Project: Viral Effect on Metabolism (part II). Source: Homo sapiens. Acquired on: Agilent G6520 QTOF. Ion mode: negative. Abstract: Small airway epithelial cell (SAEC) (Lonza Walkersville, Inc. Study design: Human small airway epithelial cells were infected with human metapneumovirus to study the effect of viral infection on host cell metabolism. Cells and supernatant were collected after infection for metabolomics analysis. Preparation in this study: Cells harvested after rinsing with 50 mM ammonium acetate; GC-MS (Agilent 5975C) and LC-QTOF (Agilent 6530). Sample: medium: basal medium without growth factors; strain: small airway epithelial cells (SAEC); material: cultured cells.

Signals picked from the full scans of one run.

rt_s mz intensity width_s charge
918 330.039 1.7e3 7 -
918 271.080 1.4e3 39 -
918 318.147 1.3e3 34 -
918 176.982 1.1e3 41 -
919 351.012 2.7e3 11 -
919 366.988 2.1e3 11 -
919 291.100 1.9e3 46 -
919 203.068 1.8e3 7 -
919 583.355 1.4e3 12 -
920 313.053 2.2e3 14 -
920 450.313 1.9e3 62 -
922 253.071 1.7e3 36 -
922 180.991 1.6e3 71 -
922 470.248 1.4e3 7 -
922 318.264 1.3e3 24 -
922 297.198 1.1e3 8 -
923 128.035 2.8e3 10 -
923 261.072 1.6e3 7 -
923 272.005 1.3e3 11 -
923 272.150 1.2e3 6 -
924 247.985 3.3e3 11 -
924 144.067 3.0e3 9 -
924 325.169 1.4e3 8 -
925 96.970 2.6e3 9 -
925 192.018 2.3e3 8 -
925 170.047 2.2e3 9 -
925 120.981 2.0e3 10 -
925 517.113 1.1e3 6 -
926 130.052 3.1e3 9 -
926 218.068 2.0e3 10 -
926 173.042 1.7e3 10 -
926 421.064 1.3e3 7 -
927 78.960 3.3e3 10 -
927 288.975 1.3e3 19 -
927 497.277 1.3e3 14 -
927 418.251 1.2e3 19 -
928 174.957 2.3e3 63 -
928 191.057 1.4e3 11 -
929 325.173 1.4e3 6 -
929 381.098 1.1e3 7 -
930 196.997 1.5e3 8 -
930 271.018 1.4e3 13 -
930 211.056 1.4e3 6 -
930 755.457 1.1e3 125 -
930 423.276 1.1e3 19 -
931 225.076 1.3e3 13 -
932 130.993 3.4e3 21 -
932 173.082 1.9e3 16 -
932 145.051 1.5e3 9 -
933 131.030 1.2e3 7 -
934 187.097 2.7e3 14 -
934 635.121 2.1e3 10 1
934 651.095 1.7e3 10 -
934 215.038 1.3e3 26 -
935 117.017 1.8e3 14 -
935 300.049 1.5e3 11 -
935 176.980 1.4e3 13 -
936 170.971 1.9e3 7 -
936 423.280 1.1e3 11 -
936 297.203 1.1e3 16 -
937 236.989 2.3e3 10 -
938 136.984 1.4e3 9 -
938 72.992 1.1e3 8 -
939 263.038 2.1e3 80 -
939 117.015 1.7e3 10 -
940 152.046 3.1e3 10 -
940 115.074 2.1e3 13 -
940 536.066 1.5e3 7 -
940 174.960 1.3e3 9 -
940 211.999 1.1e3 9 -
941 132.028 1.5e3 9 -
942 210.915 2.0e3 55 -
942 68.051 1.5e3 11 -
942 330.982 1.2e3 5 -
943 130.998 1.3e3 10 -
945 489.280 2.0e3 19 -
945 378.099 1.4e3 13 -
946 666.012 2.8e3 9 1
946 609.355 1.4e3 33 -
946 445.283 1.1e3 10 -
946 514.298 1.1e3 23 -
947 563.063 1.8e3 6 -
947 650.038 1.6e3 12 1
948 319.044 3.1e3 11 -
948 192.987 1.3e3 12 -
949 624.402 1.1e3 4 -
950 209.069 1.8e3 19 -
950 287.027 1.4e3 9 -
950 563.066 1.3e3 13 -
951 193.983 2.4e3 10 -
951 138.979 1.9e3 12 -
951 172.005 1.4e3 15 -
951 209.958 1.2e3 11 -
952 264.040 3.6e3 11 -
952 531.091 1.8e3 9 -
952 525.070 1.2e3 7 -
953 282.022 2.7e3 12 -
953 263.041 2.2e3 9 -
953 210.918 1.2e3 4 -
953 305.044 1.1e3 18 -
954 624.984 3.7e3 12 1
954 535.036 3.5e3 11 1
954 522.040 2.4e3 10 -
954 171.067 2.3e3 10 -
954 101.025 2.2e3 23 -
954 784.149 2.0e3 11 1
954 323.026 1.5e3 12 -
954 384.987 1.5e3 10 -
955 609.011 3.0e3 12 1
955 267.046 1.5e3 12 -
955 640.957 1.4e3 12 -
955 363.007 1.4e3 7 -
955 450.307 1.4e3 4 -
955 235.181 1.3e3 28 -
955 453.020 1.2e3 9 -
956 174.954 1.6e3 9 -
956 583.346 1.5e3 42 -
956 330.987 1.2e3 22 -
956 271.080 1.1e3 12 -
956 646.968 1.1e3 10 -
957 118.943 2.7e3 9 -
958 112.986 1.1e3 76 -
959 134.917 2.3e3 9 -
959 665.119 1.6e3 11 -
960 288.951 1.8e3 7 -
960 253.218 1.2e3 31 -
961 463.034 2.3e3 10 1
961 418.250 1.2e3 15 -
961 304.060 1.1e3 13 -
962 247.055 3.2e3 8 -
962 447.061 3.0e3 12 1
962 156.949 1.4e3 25 -
962 237.093 1.2e3 18 -
963 487.280 1.6e3 25 -
964 258.922 1.8e3 89 -
964 253.068 1.4e3 21 -
965 271.014 1.2e3 7 -
966 423.276 1.5e3 34 -
966 275.102 1.3e3 15 -
967 232.923 2.6e3 21 -
967 489.274 2.2e3 32 -
967 533.256 1.1e3 32 -
968 565.321 1.1e3 10 -
969 220.887 2.7e3 118 -
969 445.287 1.2e3 23 -
971 338.066 1.8e3 12 -
973 297.203 1.1e3 29 -
974 253.215 1.1e3 12 -
974 180.995 1.1e3 19 -
975 347.212 1.1e3 23 -
976 285.038 1.5e3 8 -
976 203.979 1.1e3 16 -
978 130.993 1.2e3 13 -
979 226.993 2.2e3 9 -
980 143.011 3.6e3 13 -
980 369.001 2.5e3 11 1
981 242.968 2.5e3 14 -
981 308.941 1.3e3 13 -
983 328.058 1.5e3 71 -
987 450.307 1.6e3 13 -
987 347.210 1.3e3 12 -
988 589.077 1.6e3 12 -
988 391.248 1.4e3 9 -
989 624.403 1.1e3 16 -
990 114.926 1.4e3 78 -
991 610.054 1.2e3 11 -
992 489.279 1.9e3 24 -
992 626.044 1.5e3 7 -
992 605.070 1.5e3 9 -
992 423.274 1.4e3 17 -
993 583.346 1.5e3 23 -
993 180.995 1.2e3 10 -
994 406.247 1.1e3 53 -
995 271.017 1.2e3 8 -
997 176.982 1.1e3 69 -
998 445.290 1.3e3 17 -
998 487.281 1.2e3 13 -
1000 359.200 1.1e3 98 -
1001 171.138 1.7e3 189 -
1001 156.947 1.5e3 5 -
1001 533.254 1.2e3 51 -
1001 531.272 1.1e3 29 -
1002 475.294 1.2e3 6 -
1002 275.106 1.1e3 19 -
1002 474.285 1.1e3 9 -
1003 505.261 1.1e3 24 -
1003 234.914 1.1e3 8 -
1004 291.030 1.5e3 14 -
1004 145.016 1.4e3 12 -
1004 130.994 1.2e3 15 -
1005 78.960 1.5e3 20 -
1006 181.010 2.2e3 9 -
1007 463.288 2.1e3 53 -
1007 693.062 1.2e3 14 -
1007 230.995 1.1e3 33 -
1008 671.080 3.1e3 13 1
1008 272.087 1.6e3 12 -
1008 687.056 1.2e3 13 -
1009 317.058 3.5e3 10 -
1009 651.098 1.9e3 13 1
